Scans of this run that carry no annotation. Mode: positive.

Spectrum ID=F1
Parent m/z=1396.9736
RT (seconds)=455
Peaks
    184.0743,27
    466.3310,999
    467.3288,119
    468.3308,58
    470.3551,28
    474.3069,25
    510.3889,169
    511.3950,85
    532.3512,25
    577.4042,26
    716.5067,22
    719.5475,22
    721.5981,22
    791.5848,22
    931.6407,124
    932.6567,105
    933.6345,31
    1338.9481,22

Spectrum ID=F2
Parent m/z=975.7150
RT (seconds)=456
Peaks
    104.1094,89
    125.1364,32
    184.0732,35
    417.2136,28
    461.2807,31
    466.3245,175
    508.3732,655
    509.3795,222
    509.5204,29
    510.2924,155
    510.3891,999
    511.3004,52
    511.3956,323
    512.3937,69
    530.3616,52
    532.3672,72
    630.6159,69
    862.5372,28

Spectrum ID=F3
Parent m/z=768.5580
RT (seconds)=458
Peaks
    93.0724,32
    107.0879,34
    109.1123,30
    164.0091,108
    184.0742,999
    330.2775,28
    332.3114,31
    341.3071,52
    389.3055,44
    466.3210,42
    603.5445,31
    625.5240,26
    627.5391,157
    628.5333,63
    629.5461,210
    630.5505,137
    631.5592,42
    709.5168,88

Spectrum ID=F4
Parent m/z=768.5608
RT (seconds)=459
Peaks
    145.1016,36
    163.1494,35
    164.0123,50
    184.0733,999
    267.2715,37
    341.3043,117
    361.2683,36
    466.3262,30
    563.5441,35
    625.5588,30
    627.5351,228
    628.5301,74
    629.5513,289
    630.5526,78
    631.5597,47
    709.5146,74
    710.5366,42
    712.5643,33

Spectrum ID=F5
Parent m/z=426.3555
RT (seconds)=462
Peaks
    83.0899,26
    85.0319,999
    86.0355,30
    97.0689,59
    97.1027,27
    107.0874,45
    111.1176,29
    121.1038,60
    125.0973,49
    135.1202,61
    139.1127,30
    144.1051,177
    149.1331,34
    269.1766,32
    297.2113,37
    311.2202,42
    367.2817,60
    426.3542,576

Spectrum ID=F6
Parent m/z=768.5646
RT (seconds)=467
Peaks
    91.0554,26
    125.0044,22
    164.0081,65
    184.0746,999
    184.1532,23
    185.0772,44
    193.0876,26
    247.2526,27
    341.3057,56
    342.3064,35
    604.5457,23
    627.5342,198
    628.5411,72
    629.5494,317
    630.5565,70
    708.5047,22
    709.5103,98
    710.4993,41

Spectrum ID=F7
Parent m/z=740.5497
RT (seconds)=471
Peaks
    164.0112,75
    184.0735,392
    185.0781,63
    211.1362,58
    263.2505,67
    269.2284,56
    306.2785,65
    337.2712,106
    339.2881,103
    361.2716,160
    378.2757,116
    383.1680,58
    537.5291,82
    577.5342,72
    601.5175,175
    603.5331,999
    683.5084,128
    684.4933,69

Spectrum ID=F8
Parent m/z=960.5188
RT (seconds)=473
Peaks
    120.0838,214
    211.0612,87
    237.1230,999
    238.1276,105
    547.2529,112
    589.8359,87
    683.3072,182
    704.2892,141
    705.2827,99
    782.3924,123
    843.4509,103
    872.8454,100
    890.4821,102
    924.8403,99
    930.5202,115
    955.0308,95
    956.5519,154
    960.5175,101

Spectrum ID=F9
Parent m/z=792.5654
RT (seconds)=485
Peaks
    97.1032,23
    184.0736,713
    185.0779,56
    265.2525,52
    267.2669,37
    339.2857,52
    341.3090,35
    342.3079,21
    352.2870,76
    354.2963,27
    603.5309,78
    604.5388,47
    605.5466,999
    606.5499,503
    607.5527,112
    735.5255,21
    788.6127,66
    789.6215,51

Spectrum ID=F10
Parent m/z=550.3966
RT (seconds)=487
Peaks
    86.0980,62
    125.0010,147
    135.1220,260
    147.0674,67
    153.1295,466
    153.1665,69
    163.1501,315
    171.1342,204
    181.1584,353
    184.0730,999
    184.1633,75
    189.1499,64
    199.1703,107
    200.1707,107
    223.0642,67
    336.1640,87
    447.3419,75
    507.4363,64

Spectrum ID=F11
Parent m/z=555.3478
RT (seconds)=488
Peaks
    104.1095,121
    125.0046,227
    155.1097,72
    169.0414,82
    184.0737,801
    185.0820,135
    199.1713,92
    203.0597,79
    211.1324,337
    239.1597,154
    357.1840,283
    358.1963,67
    386.2195,105
    409.2925,598
    410.2917,150
    495.2426,74
    552.3942,77
    555.3501,999

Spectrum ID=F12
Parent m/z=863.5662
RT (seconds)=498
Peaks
    171.1003,71
    184.0731,409
    207.9934,105
    263.2347,135
    265.2523,152
    305.0107,70
    311.0961,72
    356.2820,82
    387.2849,81
    397.2299,68
    477.2546,70
    601.5126,157
    602.5145,203
    603.5399,999
    604.5331,453
    605.5500,630
    606.5445,123
    705.4628,75

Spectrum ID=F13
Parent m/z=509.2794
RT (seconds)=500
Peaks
    95.0549,62
    111.0799,48
    121.0997,98
    123.1189,49
    125.0028,60
    125.1282,49
    129.0717,52
    133.1074,46
    184.0749,131
    216.9246,47
    219.2250,43
    251.1282,53
    275.1966,58
    337.1589,57
    375.2807,45
    377.1740,52
    453.2249,140
    509.2811,999

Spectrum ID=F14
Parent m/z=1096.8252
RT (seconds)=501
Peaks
    428.3649,48
    583.5014,41
    585.5198,49
    683.4606,49
    709.4830,89
    710.5278,50
    742.5530,46
    768.5854,999
    769.5854,601
    770.6006,270
    771.4700,55
    771.5922,93
    772.6459,53
    782.5690,46
    794.6196,54
    837.6992,53
    843.5687,51
    915.9211,43

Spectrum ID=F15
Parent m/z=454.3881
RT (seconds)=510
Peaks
    85.0326,999
    95.0877,61
    107.0873,86
    109.1027,42
    116.0744,41
    125.1375,42
    135.1178,88
    144.1009,133
    149.1310,77
    163.1540,68
    241.1498,45
    255.1572,40
    293.2820,65
    294.2912,50
    311.2246,62
    395.3101,177
    396.3268,48
    454.3857,765

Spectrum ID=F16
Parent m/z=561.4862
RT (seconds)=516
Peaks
    86.1004,121
    104.1096,838
    105.1139,149
    123.1179,290
    125.0009,288
    147.1156,119
    149.1346,134
    184.0756,618
    199.1493,126
    277.2127,134
    335.2873,125
    336.2932,165
    391.3520,166
    405.3694,305
    463.3721,178
    477.3914,182
    543.4725,145
    561.4854,999

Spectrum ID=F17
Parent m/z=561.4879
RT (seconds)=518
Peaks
    86.1154,95
    93.0798,81
    104.1097,879
    124.1234,81
    125.0032,205
    151.1510,81
    167.1060,87
    184.0751,999
    240.0924,140
    279.2484,115
    305.1512,81
    310.3102,102
    363.2913,85
    395.1182,86
    457.7163,95
    489.2643,94
    543.4763,121
    561.4816,241

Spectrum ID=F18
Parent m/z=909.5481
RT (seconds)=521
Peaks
    184.0730,684
    185.0729,160
    283.0192,999
    301.0348,86
    357.1311,75
    373.0880,70
    464.3473,75
    627.5298,101
    628.5355,126
    629.5529,250
    630.5544,119
    631.5462,84
    649.5183,119
    651.5186,103
    713.0761,66
    819.5068,72
    906.7256,117
    909.5455,262

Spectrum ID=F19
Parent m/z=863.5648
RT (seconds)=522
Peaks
    135.1164,80
    137.1311,59
    161.1302,61
    184.0758,420
    229.1174,55
    261.1537,55
    283.0149,57
    385.3751,61
    387.2894,95
    397.3891,54
    402.4143,57
    593.4824,63
    601.5195,76
    602.5223,73
    603.5329,999
    604.5334,351
    605.5399,264
    606.5494,98

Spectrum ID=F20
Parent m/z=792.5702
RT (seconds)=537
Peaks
    146.9834,32
    184.0744,999
    185.0775,132
    186.0794,27
    339.2860,26
    589.5585,24
    603.5284,33
    604.5394,32
    605.5478,515
    606.5503,221
    607.5579,63
    653.5490,24
    735.5300,117
    736.5311,39
    737.5464,32
    788.6092,64
    789.6207,74
    790.6239,27

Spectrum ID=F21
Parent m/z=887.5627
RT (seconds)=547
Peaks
    97.1041,61
    117.0707,67
    118.0901,68
    125.0031,75
    184.0727,890
    185.0748,99
    269.2223,102
    283.0182,66
    341.3091,190
    516.2430,56
    625.5082,77
    627.5274,999
    628.5336,367
    629.5474,357
    630.5361,113
    760.5775,59
    884.7259,69
    885.5606,67

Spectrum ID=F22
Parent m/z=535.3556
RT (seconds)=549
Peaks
    136.0783,96
    176.0740,74
    180.0834,67
    184.0765,127
    190.0873,163
    222.0587,166
    255.1656,73
    267.2063,67
    268.2988,258
    269.3016,95
    292.3073,124
    326.2849,999
    327.2912,74
    328.2778,95
    432.3448,96
    472.4055,70
    474.4362,67
    518.3343,107

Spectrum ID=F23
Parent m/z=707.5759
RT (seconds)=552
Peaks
    99.1192,49
    107.0897,56
    135.1195,46
    184.0741,999
    185.0798,49
    255.1652,46
    273.1316,49
    280.2659,62
    282.2773,57
    308.2968,52
    314.2722,82
    339.2897,234
    340.2953,352
    341.2975,386
    364.2615,103
    563.5371,491
    564.5397,437
    565.5464,65

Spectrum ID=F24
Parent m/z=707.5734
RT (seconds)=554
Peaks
    111.1195,64
    120.0934,43
    127.1490,45
    151.1514,67
    184.0732,999
    185.0737,47
    267.2752,49
    308.2951,33
    313.2735,59
    339.2869,173
    340.2908,300
    341.2942,218
    364.2546,32
    365.2680,83
    563.5385,415
    564.5437,165
    565.5446,108
    566.5413,52

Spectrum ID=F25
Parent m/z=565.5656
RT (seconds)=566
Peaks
    98.9961,63
    104.1118,261
    129.0572,76
    163.1538,61
    173.0847,56
    184.0742,505
    235.1265,56
    281.2960,211
    282.2779,577
    283.2810,173
    287.1642,59
    299.3044,156
    310.2671,61
    310.3080,999
    311.3176,79
    327.3413,149
    562.4909,65
    565.5579,85

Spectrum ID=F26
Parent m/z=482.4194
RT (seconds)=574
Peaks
    85.0335,305
    86.1014,129
    115.0780,83
    116.0553,139
    132.1050,78
    149.1293,80
    172.0794,126
    266.2824,200
    275.1623,80
    290.2856,213
    307.2450,93
    324.2710,999
    325.2785,194
    339.2885,329
    340.2903,135
    380.3624,96
    381.3586,89
    482.4207,361

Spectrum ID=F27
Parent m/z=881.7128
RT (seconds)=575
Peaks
    125.0012,16
    184.0742,999
    185.0769,106
    265.2583,12
    601.5218,16
    603.5341,24
    695.6241,11
    819.6211,38
    820.6331,25
    877.6865,31
    878.7006,128
    879.7063,75
    881.7220,37

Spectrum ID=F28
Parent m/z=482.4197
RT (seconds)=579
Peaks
    85.0312,370
    95.0893,133
    110.1068,115
    113.0456,93
    115.0603,114
    116.0560,103
    144.1049,225
    172.0803,183
    205.1540,79
    255.1617,84
    266.2814,257
    307.2437,77
    324.2726,538
    325.2737,155
    339.2866,211
    380.3662,95
    423.3455,131
    482.4146,999

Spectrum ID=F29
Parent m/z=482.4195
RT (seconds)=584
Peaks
    85.0324,999
    87.0245,69
    97.1059,65
    104.1059,68
    107.0875,63
    111.0826,131
    113.0050,77
    121.1042,161
    135.1181,172
    141.1057,82
    144.1055,222
    198.2265,72
    225.0413,69
    266.2853,79
    269.1841,143
    339.2864,174
    340.2900,130
    482.4206,861

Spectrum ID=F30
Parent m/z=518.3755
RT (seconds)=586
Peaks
    99.0478,56
    106.0805,51
    123.0704,54
    123.1199,56
    125.0653,60
    249.0650,81
    305.1294,145
    305.2625,49
    306.1345,106
    307.1371,51
    361.1935,999
    362.1908,228
    363.1909,78
    417.2523,341
    418.2692,78
    473.3146,88
    475.3270,47
    515.3905,49

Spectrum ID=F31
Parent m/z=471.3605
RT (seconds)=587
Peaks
    158.0667,144
    172.0791,151
    254.2882,111
    268.2985,142
    283.2440,180
    305.1303,264
    309.2637,194
    311.2915,101
    312.2692,573
    313.2758,99
    322.3476,104
    326.2846,999
    327.2950,210
    354.2863,135
    361.1911,642
    368.3530,187
    379.2072,135
    471.3659,206

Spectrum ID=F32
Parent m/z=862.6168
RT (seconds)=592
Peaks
    184.0725,645
    250.2547,136
    262.2531,493
    263.2550,195
    264.2681,353
    280.2647,159
    361.2650,154
    387.2848,244
    488.4864,163
    500.4790,193
    501.4763,129
    518.4922,999
    519.4921,302
    520.5012,127
    601.5076,101
    603.5350,152
    680.5298,193
    843.6072,155

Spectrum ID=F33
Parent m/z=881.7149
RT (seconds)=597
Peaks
    125.0025,13
    143.0860,13
    184.0745,999
    184.1395,12
    185.0772,124
    186.0778,14
    283.0164,32
    473.2273,15
    603.5351,27
    605.5207,13
    694.6030,12
    819.6469,21
    820.6149,17
    877.6902,24
    878.6924,121
    879.6987,107
    879.9127,13
    881.7214,37

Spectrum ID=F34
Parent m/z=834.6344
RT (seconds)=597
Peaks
    135.1217,37
    146.9824,78
    184.0741,999
    207.9969,55
    361.2723,769
    362.2795,187
    387.2840,82
    474.3737,195
    650.5894,44
    652.5392,63
    653.5414,41
    693.6143,46
    695.6246,75
    775.5328,39
    775.5637,41
    776.5880,48
    830.6955,52
    834.6227,128

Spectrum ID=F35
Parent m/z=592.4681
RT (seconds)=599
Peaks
    86.1010,72
    98.9865,92
    104.1099,747
    125.0013,195
    129.0901,64
    139.0171,72
    141.0521,65
    169.0904,68
    181.0321,68
    181.0897,81
    184.0739,679
    185.0807,180
    188.1142,97
    253.1409,82
    264.2683,89
    282.2852,73
    289.2878,73
    592.4654,999

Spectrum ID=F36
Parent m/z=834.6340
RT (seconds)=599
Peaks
    146.9837,121
    184.0744,999
    203.1781,90
    361.2761,571
    362.2736,147
    363.2791,54
    446.3374,62
    474.3662,123
    475.3859,51
    494.4942,68
    651.5229,55
    653.5463,73
    693.6100,52
    694.6161,56
    695.6331,69
    775.5161,110
    830.7159,52
    834.6267,98

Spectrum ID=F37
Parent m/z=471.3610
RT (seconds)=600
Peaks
    97.1060,56
    99.0280,95
    158.0659,354
    184.0719,62
    204.0725,57
    266.2814,62
    268.3041,353
    269.3072,62
    283.2466,92
    292.2969,171
    309.2622,72
    312.2711,57
    326.2875,999
    327.2907,288
    368.3545,73
    425.3565,109
    454.3408,57
    471.3607,232

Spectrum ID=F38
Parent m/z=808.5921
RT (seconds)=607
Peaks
    146.9851,88
    184.0749,999
    337.2726,99
    339.2854,40
    361.2743,138
    363.2894,53
    387.2831,34
    603.5341,54
    606.5539,44
    625.5170,72
    626.5182,46
    627.5231,63
    749.5084,117
    750.5300,38
    751.5139,57
    751.5576,35
    752.5186,37
    808.5895,151

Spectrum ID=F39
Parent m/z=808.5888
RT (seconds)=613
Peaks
    146.9836,103
    164.0108,51
    184.0737,999
    185.0783,54
    337.2719,39
    339.2908,41
    361.2728,90
    362.2775,49
    389.3069,32
    446.3420,37
    603.5380,38
    625.5118,54
    626.5132,31
    627.5213,50
    749.4977,50
    750.5146,41
    751.5137,33
    808.5917,86

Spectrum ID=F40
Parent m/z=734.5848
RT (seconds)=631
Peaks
    104.1090,39
    135.1144,22
    184.0744,999
    185.0822,64
    211.0955,29
    265.2574,37
    333.2468,23
    338.2709,24
    339.2886,161
    340.2928,145
    361.2730,58
    392.2920,30
    529.4534,23
    590.5646,34
    591.5699,76
    591.6060,49
    593.5410,28
    734.5850,26

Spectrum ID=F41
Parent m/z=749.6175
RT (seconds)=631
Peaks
    164.0094,27
    184.0745,999
    185.0783,104
    186.0774,30
    203.1781,25
    269.2247,21
    294.3162,29
    307.3004,41
    330.2792,22
    361.2725,413
    362.2758,75
    389.3047,52
    392.2907,87
    605.5444,88
    606.5521,59
    611.5354,57
    746.6022,85
    747.6072,39

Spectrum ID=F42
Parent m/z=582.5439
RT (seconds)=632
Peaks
    160.9724,32
    179.0681,28
    213.0495,31
    247.2428,25
    252.2639,134
    264.2669,999
    265.2704,193
    281.2948,53
    282.2773,157
    283.2821,103
    294.1407,29
    299.3052,51
    393.2217,25
    517.5128,27
    528.5024,30
    564.5422,48
    565.5341,55
    580.4529,29

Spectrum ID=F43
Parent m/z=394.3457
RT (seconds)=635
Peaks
    86.0987,80
    101.0634,76
    107.0868,179
    108.0846,73
    126.0402,85
    133.0903,63
    134.0982,416
    135.0959,91
    253.1628,60
    279.1732,72
    322.2466,100
    335.1853,52
    394.3435,999

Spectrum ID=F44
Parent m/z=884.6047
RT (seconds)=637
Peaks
    126.0067,51
    184.0754,235
    185.0790,44
    221.1165,42
    227.1731,47
    283.0080,46
    340.2930,35
    341.3037,40
    451.2223,31
    572.4720,30
    594.4733,29
    613.9148,42
    625.5231,37
    742.6318,35
    820.6667,32
    880.6096,31
    880.6926,76
    884.6043,999

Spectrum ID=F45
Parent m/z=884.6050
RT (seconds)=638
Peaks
    158.0909,17
    184.0730,158
    283.0343,15
    378.2349,15
    386.3055,17
    448.3511,14
    844.0179,14
    870.5298,20
    880.7253,16
    881.4129,14
    881.7178,21
    882.9564,18
    884.6060,999

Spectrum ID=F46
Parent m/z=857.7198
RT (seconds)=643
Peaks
    159.1219,18
    184.0750,999
    185.0798,125
    185.1288,18
    252.2754,25
    264.2670,243
    266.3057,22
    282.2750,34
    389.2997,24
    490.5114,27
    502.4948,53
    520.5106,295
    682.5598,20
    844.6161,60
    853.6918,20
    854.7039,56
    855.6908,47
    857.7217,32

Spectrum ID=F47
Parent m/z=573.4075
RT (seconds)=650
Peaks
    109.1033,174
    120.0813,217
    166.0881,291
    174.0914,94
    206.0628,275
    207.0724,127
    239.1974,93
    251.0533,96
    252.0715,93
    322.3464,230
    323.3713,104
    363.3056,250
    380.3315,999
    381.3345,222
    382.3390,162
    470.3955,258
    471.4087,115
    573.4026,576

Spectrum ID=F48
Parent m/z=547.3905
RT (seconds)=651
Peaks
    101.0741,117
    120.0826,144
    174.0922,107
    201.1155,89
    206.0645,204
    277.1430,110
    296.3227,113
    311.2896,90
    312.2863,107
    320.3257,83
    331.3070,79
    354.3166,999
    355.3235,131
    356.3187,134
    444.3806,291
    530.3502,113
    545.4100,130
    547.3862,330

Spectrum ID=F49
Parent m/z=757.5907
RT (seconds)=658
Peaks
    141.1726,36
    145.1024,41
    184.0746,999
    185.0788,35
    270.2367,44
    307.2999,35
    337.2717,72
    338.2767,45
    339.2876,103
    361.2706,163
    362.2794,64
    363.2819,180
    364.2928,63
    392.2953,45
    420.3241,38
    613.5507,188
    614.5583,92
    615.5620,77

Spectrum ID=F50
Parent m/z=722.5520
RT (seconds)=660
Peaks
    86.1003,16
    164.0095,43
    184.0740,604
    185.0784,39
    337.2741,46
    540.4720,44
    541.4868,17
    542.4949,16
    578.5208,19
    579.5319,15
    585.5204,28
    664.4612,33
    665.4716,33
    679.4644,47
    681.4855,32
    719.5616,21
    720.5920,38
    722.5544,999

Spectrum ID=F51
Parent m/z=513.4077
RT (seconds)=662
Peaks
    116.0537,69
    121.1022,54
    140.1093,184
    155.1488,52
    172.0800,167
    186.1149,56
    283.2646,64
    296.3295,337
    297.3352,151
    337.2984,141
    354.3205,999
    355.3206,277
    356.3221,74
    408.3676,54
    410.4008,219
    467.4115,64
    496.3933,82
    513.4046,540

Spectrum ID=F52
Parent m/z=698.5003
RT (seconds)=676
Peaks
    95.0893,40
    97.0666,38
    119.0878,148
    134.0671,37
    146.9843,57
    154.0704,46
    184.0742,999
    185.0703,41
    239.1326,37
    266.2832,83
    267.2910,39
    277.1104,41
    279.2681,83
    337.2738,338
    339.2851,197
    364.2589,172
    514.4673,45
    559.4985,45

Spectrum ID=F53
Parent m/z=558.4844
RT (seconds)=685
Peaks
    128.1086,88
    139.0735,47
    149.1366,63
    240.1333,44
    241.1437,57
    253.1049,58
    293.1458,55
    295.1132,42
    427.2299,43
    437.9727,47
    443.2835,53
    500.3618,40
    501.4670,55
    510.4674,66
    525.2348,55
    555.3233,52
    555.4461,40
    558.4820,999

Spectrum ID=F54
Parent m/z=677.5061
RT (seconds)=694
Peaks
    111.1274,64
    184.0726,758
    186.0826,65
    235.2291,69
    238.1152,59
    251.1460,64
    292.2894,83
    293.1176,60
    311.2528,71
    319.1817,74
    365.2721,73
    384.3151,63
    435.1521,76
    435.2944,107
    590.4756,223
    644.5283,59
    675.4830,64
    677.5078,999

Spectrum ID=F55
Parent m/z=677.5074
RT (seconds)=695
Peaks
    168.1104,61
    184.0749,580
    184.1626,46
    263.2087,37
    265.2649,51
    269.2325,49
    348.2494,60
    387.2371,36
    435.2893,119
    544.4548,44
    555.3674,43
    572.4556,36
    577.5473,44
    590.4750,86
    590.5163,38
    592.4718,40
    659.4908,72
    677.5057,999

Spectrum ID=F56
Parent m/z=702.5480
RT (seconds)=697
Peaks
    86.0990,40
    95.0908,78
    123.1209,76
    137.1012,49
    149.0456,44
    155.0100,65
    184.0746,999
    185.0751,75
    191.1514,47
    266.2884,74
    337.2682,126
    338.2752,82
    339.2885,398
    340.2916,194
    364.2598,136
    561.5215,79
    669.4846,46
    699.4867,63

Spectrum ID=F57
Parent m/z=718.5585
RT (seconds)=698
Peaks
    95.0882,30
    123.0931,36
    133.0668,33
    184.0742,999
    185.0818,88
    186.0777,42
    264.2649,52
    265.2423,35
    309.3006,39
    339.2906,130
    577.5206,183
    577.6674,39
    578.5230,101
    579.5262,74
    657.3486,31
    659.6216,33
    679.4657,53
    715.5347,42

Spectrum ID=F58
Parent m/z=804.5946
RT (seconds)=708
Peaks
    105.0756,104
    120.9673,127
    125.0001,89
    184.0746,999
    251.2459,98
    331.2996,103
    359.3351,97
    361.2711,357
    362.2950,118
    387.2771,78
    444.3180,135
    522.2834,78
    627.5283,92
    665.5912,176
    752.6582,78
    759.5319,97
    801.5555,112
    802.6653,138

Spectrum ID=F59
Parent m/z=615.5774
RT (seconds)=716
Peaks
    107.0894,42
    123.0444,39
    132.1033,48
    173.0984,52
    223.0885,36
    233.1141,36
    255.2267,32
    264.2645,32
    275.0401,39
    409.2130,33
    461.2175,32
    493.2805,37
    515.3604,49
    516.3593,33
    519.4644,43
    594.4924,33
    613.5624,37
    615.5747,999

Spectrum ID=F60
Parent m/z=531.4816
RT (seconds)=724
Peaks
    121.1040,52
    123.0419,47
    187.1078,38
    192.1433,50
    211.0935,40
    223.1230,33
    253.1494,45
    261.1418,54
    267.1137,32
    289.1465,63
    305.1639,33
    335.1765,39
    337.1703,35
    377.1773,36
    464.9875,36
    513.5069,115
    528.3511,39
    531.4805,999

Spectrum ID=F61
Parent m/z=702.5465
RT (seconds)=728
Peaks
    107.0982,69
    109.1037,193
    139.1189,67
    151.1611,102
    177.1662,100
    184.0753,999
    221.1127,64
    247.2414,88
    265.2525,148
    313.2720,75
    337.2731,243
    338.2722,77
    339.2888,879
    340.2890,187
    364.2628,127
    365.2605,76
    390.2893,83
    562.5212,86

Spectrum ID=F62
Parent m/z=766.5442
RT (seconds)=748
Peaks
    86.1000,81
    91.0600,75
    120.9681,106
    164.0135,536
    184.0746,999
    277.0268,80
    293.2406,75
    603.5370,154
    605.5289,88
    625.5151,295
    626.5140,99
    627.5266,205
    628.5489,93
    707.4975,186
    709.5101,107
    723.5025,107
    762.5941,97
    766.5349,299

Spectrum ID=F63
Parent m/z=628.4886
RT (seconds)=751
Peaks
    123.0468,86
    137.0951,91
    221.1109,79
    223.0982,103
    227.1226,87
    252.2725,88
    266.2873,82
    279.0826,87
    279.2295,79
    326.9851,79
    340.1331,87
    369.2249,97
    437.2610,82
    546.3647,90
    560.5031,999
    561.5107,526
    562.5032,126
    625.4774,80

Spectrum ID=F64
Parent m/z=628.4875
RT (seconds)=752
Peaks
    113.1031,65
    237.0892,52
    265.2677,50
    282.2836,64
    313.1224,48
    313.2799,66
    323.1426,44
    353.1709,48
    355.0658,46
    362.2805,42
    364.2554,54
    379.2225,42
    393.2210,42
    404.3127,52
    440.1895,43
    560.5001,999
    561.4996,260
    562.5051,146

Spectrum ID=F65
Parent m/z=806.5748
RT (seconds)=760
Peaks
    146.9847,163
    164.0063,52
    164.9844,68
    184.0735,999
    185.0767,74
    203.1850,99
    211.1414,59
    361.2701,137
    362.2788,55
    418.3118,75
    447.3415,48
    447.3795,57
    605.5632,64
    610.6022,51
    627.5378,199
    641.6140,62
    751.5160,250
    806.5768,124

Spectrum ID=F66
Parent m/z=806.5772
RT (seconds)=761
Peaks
    146.9854,91
    164.0139,61
    184.0751,999
    184.1456,38
    185.0770,151
    362.2779,41
    363.2827,43
    413.3647,45
    446.3343,71
    591.5829,37
    605.1866,38
    605.5520,40
    627.5348,101
    744.4506,39
    751.5194,197
    761.5388,41
    803.5607,40
    804.8111,38

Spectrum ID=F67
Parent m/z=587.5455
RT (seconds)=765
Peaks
    121.1107,67
    163.1549,62
    181.0872,111
    187.0981,78
    195.0992,94
    223.0506,61
    239.1270,114
    242.1838,64
    257.0339,84
    264.2679,170
    287.0574,61
    321.1830,68
    405.2644,78
    459.3262,94
    585.3345,76
    585.4482,60
    585.4865,68
    587.5493,999

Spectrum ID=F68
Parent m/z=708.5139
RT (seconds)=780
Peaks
    184.0792,31
    313.1595,16
    383.1406,19
    439.2017,75
    495.2667,569
    496.2683,166
    497.2731,28
    551.3297,999
    552.3317,325
    553.3365,85
    607.3921,986
    608.3931,351
    609.4019,88
    663.4520,757
    664.4583,334
    665.4610,76
    687.4317,19
    708.5072,49

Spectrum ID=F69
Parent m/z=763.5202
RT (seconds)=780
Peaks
    101.0738,497
    101.1096,30
    102.1377,39
    104.1109,41
    149.1350,28
    164.0095,128
    184.0746,999
    185.0768,50
    212.1656,38
    325.2341,29
    387.2920,40
    506.3297,31
    604.5400,35
    625.5206,121
    626.5638,30
    717.4840,53
    723.4893,59
    760.5807,39

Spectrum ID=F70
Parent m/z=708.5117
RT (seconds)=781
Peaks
    383.1352,20
    439.1977,66
    495.2654,670
    496.2696,200
    497.2752,37
    551.3288,888
    551.4169,19
    552.3331,310
    553.3326,105
    554.3467,24
    607.3905,999
    608.3958,450
    609.4033,51
    663.3650,18
    663.4537,807
    664.4555,342
    665.4637,73
    708.5068,41

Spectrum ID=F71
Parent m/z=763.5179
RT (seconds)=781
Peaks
    97.0823,31
    100.1152,29
    101.0745,999
    102.0755,42
    162.9837,36
    164.0118,54
    164.0815,30
    184.0754,847
    185.0766,108
    551.3251,84
    604.5381,28
    608.3901,38
    625.5141,73
    708.5077,36
    723.4947,57
    724.4902,34
    760.5138,29
    761.5377,45

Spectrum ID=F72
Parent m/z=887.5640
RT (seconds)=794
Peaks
    93.0799,44
    184.0743,359
    267.2722,59
    269.2290,52
    283.0184,999
    284.0214,103
    341.3060,343
    342.3008,78
    603.5337,56
    606.5626,70
    625.5128,46
    627.5342,927
    628.5382,340
    629.5406,195
    630.5344,60
    822.6439,44
    885.5416,251
    887.5631,110

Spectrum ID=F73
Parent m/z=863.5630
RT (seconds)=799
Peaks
    125.1385,83
    132.0910,104
    150.1373,54
    184.0750,387
    247.2422,71
    263.2390,69
    267.2690,84
    283.0154,63
    337.2737,75
    407.4045,65
    549.3585,62
    601.5109,124
    602.5139,73
    603.5397,999
    604.5347,312
    605.5430,477
    606.5542,125
    657.0530,72

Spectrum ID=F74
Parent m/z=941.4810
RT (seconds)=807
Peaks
    203.1786,157
    341.3102,235
    357.1488,109
    357.1720,106
    359.1661,999
    360.1722,163
    361.1848,216
    491.1935,105
    495.1584,168
    498.1804,126
    626.7728,114
    627.5386,154
    628.5285,164
    699.4742,272
    700.4610,232
    779.4472,128
    799.5045,111
    941.4897,212

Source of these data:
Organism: Homo sapiens
Instrument: maXis
Material: sputum
Extract: ethyl acetate and methanol
Clinical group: cystic fibrosis
Method: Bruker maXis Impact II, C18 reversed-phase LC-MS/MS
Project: Longitudinal CF Sputum Samples
Accession: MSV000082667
